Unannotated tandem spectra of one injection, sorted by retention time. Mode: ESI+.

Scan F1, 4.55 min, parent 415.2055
91.026	5
107.059	10
117.045	2
119.061	100
120.064	9
133.042	3
135.057	15
152.049	3

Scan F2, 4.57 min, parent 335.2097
91.025	3
93.044	2
95.057	3
119.059	3
121.076	5
131.062	4
146.083	3
148.052	2
159.095	3
221.100	3
247.156	3
276.218	3
333.192	11
335.210	100

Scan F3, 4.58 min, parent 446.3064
85.995	10
86.068	7
130.026	13
132.005	100
132.078	10
142.064	36
160.075	6
184.078	8
184.114	6
188.073	39
230.122	15
302.201	6
315.221	16
320.214	5

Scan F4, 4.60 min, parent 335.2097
129.045	3
143.063	11
144.066	2
157.079	2
171.096	2
175.055	2
185.113	5
186.119	2
211.047	2
215.041	2
217.105	2
229.058	2
294.232	2
335.209	100

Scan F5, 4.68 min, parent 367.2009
93.042	1
95.058	1
123.017	10
124.020	1
167.012	9
176.123	2
199.040	45
200.045	3
224.038	2
273.170	3
347.227	2
365.220	8
367.201	100

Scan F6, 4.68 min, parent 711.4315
123.017	4
199.040	12
365.222	6
367.201	100
368.205	21
369.207	3

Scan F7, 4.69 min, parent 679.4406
123.017	3
145.027	16
199.040	12
331.178	8
332.181	8
333.194	60
334.197	11
335.209	74
336.213	16
337.095	3
337.218	3
365.221	5
367.201	100
368.205	21

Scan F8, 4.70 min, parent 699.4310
123.017	3
199.040	18
200.044	2
221.024	6
335.210	6
355.201	44
356.202	8
357.195	5
365.221	9
366.227	2
367.201	100
368.205	20
369.189	3
387.202	3

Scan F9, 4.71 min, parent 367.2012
167.012	13
199.040	100
200.044	5
365.221	13
367.200	67

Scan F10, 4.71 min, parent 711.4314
199.040	24
365.221	3
367.201	100
368.204	22
369.206	3

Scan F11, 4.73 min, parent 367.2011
167.011	11
199.040	100
200.043	6
365.220	3
367.201	62

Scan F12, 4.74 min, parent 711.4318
199.040	29
200.043	2
367.201	100
368.205	22
369.205	3

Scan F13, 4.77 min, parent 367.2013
139.097	20
140.103	5
165.082	60
167.011	6
169.025	6
183.096	8
199.039	100
319.263	40
320.263	13
321.279	7
337.194	6
365.224	33
365.271	14
367.201	96

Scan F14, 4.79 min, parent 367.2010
133.076	2
165.081	3
167.012	4
169.027	16
199.040	70
200.045	3
201.045	2
291.231	9
292.231	2
319.259	3
350.228	2
365.217	3
365.276	2
367.201	100

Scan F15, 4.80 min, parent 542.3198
86.067	9
95.059	5
123.093	4
146.960	100
240.086	4
263.223	4
337.265	56
338.268	17
339.268	4
359.252	8
483.244	60
484.245	13
539.095	4
542.318	20

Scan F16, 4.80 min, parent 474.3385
95.058	5
132.006	39
135.092	4
142.063	23
160.076	4
188.073	25
230.122	7
263.223	7
306.268	16
337.264	100
338.267	8
348.242	8
405.155	6
423.162	5

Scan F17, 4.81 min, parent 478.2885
81.041	4
95.058	5
98.957	3
109.075	3
121.077	3
123.092	3
154.989	4
173.001	3
263.223	4
306.268	19
307.271	5
337.264	100
338.267	27
339.270	3

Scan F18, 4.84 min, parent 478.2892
81.040	5
95.058	8
98.957	4
109.075	6
123.092	4
130.042	4
154.989	5
173.001	4
176.051	7
263.223	6
306.268	23
307.272	5
337.264	100
338.268	27

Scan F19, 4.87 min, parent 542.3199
86.068	5
104.081	29
105.084	3
146.960	23
337.265	14
338.266	3
439.217	3
483.245	100
484.247	24
485.251	4
542.320	13

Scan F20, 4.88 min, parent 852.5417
104.080	28
337.264	10
369.185	8
369.216	27
483.245	60
484.247	18
495.302	8
505.272	6
507.292	24
508.289	9
510.263	9
541.306	9
542.320	100
543.324	34

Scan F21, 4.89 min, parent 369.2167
112.014	10
138.032	2
139.013	2
156.045	3
167.011	20
167.061	2
171.007	3
172.041	5
199.040	100
200.043	3
200.992	3
309.192	5
337.190	10
369.216	73

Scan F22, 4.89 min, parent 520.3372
86.068	4
104.080	20
124.975	6
184.054	100
185.058	8
258.097	3
337.266	3
502.325	4
520.336	16

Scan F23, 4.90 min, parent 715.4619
167.011	2
199.040	23
200.043	2
337.189	2
347.210	12
348.213	2
365.223	3
366.224	3
369.217	100
370.220	21
371.222	3
391.198	3
391.238	4
393.218	3

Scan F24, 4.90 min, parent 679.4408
199.040	20
331.178	5
333.194	76
334.197	15
335.208	24
336.212	5
337.224	9
347.211	42
348.213	10
359.211	8
365.222	9
366.223	5
369.217	100
370.221	17

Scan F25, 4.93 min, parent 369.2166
123.018	10
140.011	12
162.034	5
164.050	5
167.011	17
180.046	8
199.039	67
200.043	4
277.214	5
303.203	6
321.217	8
366.219	10
367.223	23
369.216	100

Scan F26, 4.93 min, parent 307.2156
91.025	8
93.042	11
95.021	10
95.058	12
105.043	9
109.038	24
133.077	9
154.026	12
165.107	78
166.029	100
166.111	11
167.033	10
168.045	21
193.102	8

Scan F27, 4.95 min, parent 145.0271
59.989	5
67.994	36
71.017	6
72.998	9
83.021	3
83.992	9
85.000	42
86.007	7
87.987	28
100.024	25
101.032	3
103.012	100
104.016	9
128.025	10

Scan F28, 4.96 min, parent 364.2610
83.020	4
85.000	7
99.017	5
101.033	22
103.012	30
112.998	11
127.015	12
145.027	100
146.031	6
159.044	3
279.181	3

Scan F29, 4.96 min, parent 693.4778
101.033	8
103.012	6
112.997	5
127.015	5
145.027	100
146.031	7
199.040	3
279.184	3
329.199	4
347.210	11
348.213	3
349.224	2
369.217	37
370.220	8

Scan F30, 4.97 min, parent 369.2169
123.017	6
167.011	11
198.059	2
199.040	88
200.044	6
369.216	100

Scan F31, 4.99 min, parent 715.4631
196.031	2
199.040	36
200.044	3
281.120	3
369.217	100
370.220	32
371.223	4

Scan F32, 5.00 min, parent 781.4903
98.957	2
112.998	3
145.027	4
154.989	9
173.001	5
245.212	5
263.224	13
264.227	3
337.264	100
338.268	23
339.270	3
369.216	3

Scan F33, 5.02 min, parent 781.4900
98.957	10
145.028	9
154.989	56
173.001	13
245.212	18
263.223	57
264.226	13
337.264	100
338.267	25
369.217	17
403.250	19
417.233	9
457.227	7
487.227	15

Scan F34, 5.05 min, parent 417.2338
81.041	15
93.042	8
95.058	30
98.957	45
109.075	17
121.076	8
123.093	8
133.078	9
135.093	8
147.094	11
154.989	100
161.111	8
245.212	11
263.223	29

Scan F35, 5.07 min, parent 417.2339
81.041	14
95.058	24
98.957	41
109.075	14
119.061	8
123.092	8
133.078	8
135.094	7
154.989	100
170.062	9
175.129	9
245.212	8
263.223	19
358.253	10

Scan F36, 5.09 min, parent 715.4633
169.027	2
199.040	15
369.217	100
370.220	22
371.223	3

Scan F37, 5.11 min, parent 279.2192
67.023	31
79.025	17
81.041	83
91.026	12
93.042	25
95.058	100
107.059	20
109.075	29
121.077	13
123.092	11
131.061	21
135.094	19
145.079	13
149.110	14

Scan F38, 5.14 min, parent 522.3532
86.068	3
104.080	21
124.975	7
145.053	3
184.054	100
185.058	9
188.052	5
258.098	3
337.264	3
339.276	3
504.342	4
520.294	4
520.329	3
522.354	16

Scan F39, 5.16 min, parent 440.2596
127.014	10
236.223	13
280.213	12
296.210	24
308.211	15
324.243	14
332.249	29
334.232	8
362.230	10
380.235	62
381.241	11
395.290	16
422.246	21
440.260	100

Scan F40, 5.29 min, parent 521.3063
135.093	6
145.053	6
147.094	3
184.054	18
188.052	6
287.190	3
308.209	4
319.215	3
333.156	3
341.198	4
353.189	4
481.290	4
519.285	5
521.305	100

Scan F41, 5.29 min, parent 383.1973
95.058	32
122.036	40
284.246	44
288.184	28
289.198	26
306.195	38
306.232	54
307.199	34
348.208	51
349.213	67
350.224	55
353.192	73
364.240	26
383.196	100

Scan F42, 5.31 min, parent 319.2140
83.056	4
95.059	3
104.967	5
133.039	4
145.080	3
153.104	3
171.013	3
179.088	13
189.068	3
257.132	5
275.138	6
305.205	9
317.198	38
319.213	100

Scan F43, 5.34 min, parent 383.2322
96.018	15
140.048	30
164.049	24
167.011	15
199.040	23
213.057	47
276.218	17
303.203	24
321.215	17
366.255	55
367.259	20
380.238	14
381.238	46
383.232	100

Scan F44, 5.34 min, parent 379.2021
96.017	35
136.051	37
140.011	89
162.035	26
164.051	62
180.046	44
194.062	44
209.026	44
274.168	52
276.219	80
302.201	75
304.216	64
320.212	100
334.227	35

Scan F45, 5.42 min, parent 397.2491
123.017	11
167.011	8
168.014	1
199.040	25
200.043	2
236.135	1
249.146	1
250.153	2
251.161	1
252.166	1
303.218	2
376.301	1
377.304	1
397.249	100

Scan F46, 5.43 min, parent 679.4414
145.026	16
146.023	6
199.042	6
319.214	47
320.218	12
351.206	18
351.245	7
381.212	10
383.232	100
384.235	24
397.249	24
398.254	9
632.416	6
677.350	18

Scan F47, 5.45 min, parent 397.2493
123.017	10
167.011	8
199.039	71
200.044	4
238.237	2
284.244	3
303.225	3
353.190	2
371.204	2
397.248	100

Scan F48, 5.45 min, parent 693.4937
123.017	2
199.040	18
319.214	20
320.218	5
397.249	100
398.253	24
399.254	3

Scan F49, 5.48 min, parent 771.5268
199.040	21
397.249	100
398.253	24
399.255	4

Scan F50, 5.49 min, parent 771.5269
199.040	22
397.249	100
398.253	24
399.256	3

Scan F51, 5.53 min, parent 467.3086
109.074	5
135.095	6
136.998	5
176.050	9
185.024	10
318.266	6
322.224	6
404.271	6
408.271	15
449.290	6
464.296	7
465.245	8
465.291	22
467.308	100

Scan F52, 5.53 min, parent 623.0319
289.932	5
331.944	8
351.950	6
393.963	14
413.969	9
415.966	11
455.982	13
457.980	5
475.991	13
477.985	27
540.004	78
541.005	10
558.014	29
623.031	100

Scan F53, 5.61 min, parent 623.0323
289.931	5
331.945	6
351.952	7
393.964	18
395.958	4
413.971	12
415.967	10
455.980	14
475.990	18
477.986	27
540.004	83
541.004	9
558.016	24
623.031	100

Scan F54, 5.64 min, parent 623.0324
289.932	5
321.230	6
331.945	9
351.952	6
393.964	15
413.971	10
415.968	11
455.983	14
475.989	15
477.985	28
540.004	74
541.006	9
558.015	24
623.032	100

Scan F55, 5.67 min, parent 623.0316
289.931	4
331.944	7
351.950	6
393.963	17
413.969	7
415.967	9
455.982	15
475.990	16
477.984	28
540.004	74
541.006	8
558.014	25
621.440	5
623.031	100

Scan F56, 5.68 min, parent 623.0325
331.945	9
351.949	6
393.965	14
413.970	10
415.966	12
455.983	16
457.979	7
475.991	17
477.985	33
478.978	5
540.004	92
541.008	11
558.016	23
623.032	100

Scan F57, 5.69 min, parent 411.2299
150.032	53
154.028	43
168.045	19
185.023	21
206.101	20
264.183	17
276.183	27
294.194	18
332.248	53
350.260	21
378.257	100
379.258	26
396.267	63
411.228	65

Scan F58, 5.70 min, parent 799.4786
175.068	12
411.228	17
442.250	14
553.293	13
597.276	18
615.295	16
687.443	12
779.452	13
781.467	100
782.471	42
796.539	15
797.426	14
797.490	20
799.486	66

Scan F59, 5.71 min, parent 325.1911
79.026	5
95.058	4
98.981	12
107.023	8
107.059	5
109.003	9
110.981	7
112.998	100
114.001	4
131.062	4
135.021	5
149.039	4
247.155	26
248.158	4

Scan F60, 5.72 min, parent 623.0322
311.935	4
331.944	9
351.953	6
393.964	17
413.968	9
415.967	12
455.981	15
457.978	6
475.990	15
477.984	30
540.004	76
541.006	7
558.016	23
623.031	100

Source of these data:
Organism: Ramaria flavobrunnescens var. aromatica
Acquired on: impact HD
Sample: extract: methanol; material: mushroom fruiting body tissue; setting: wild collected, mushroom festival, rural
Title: Mount Pisgah Mushrooms 2019 Samples
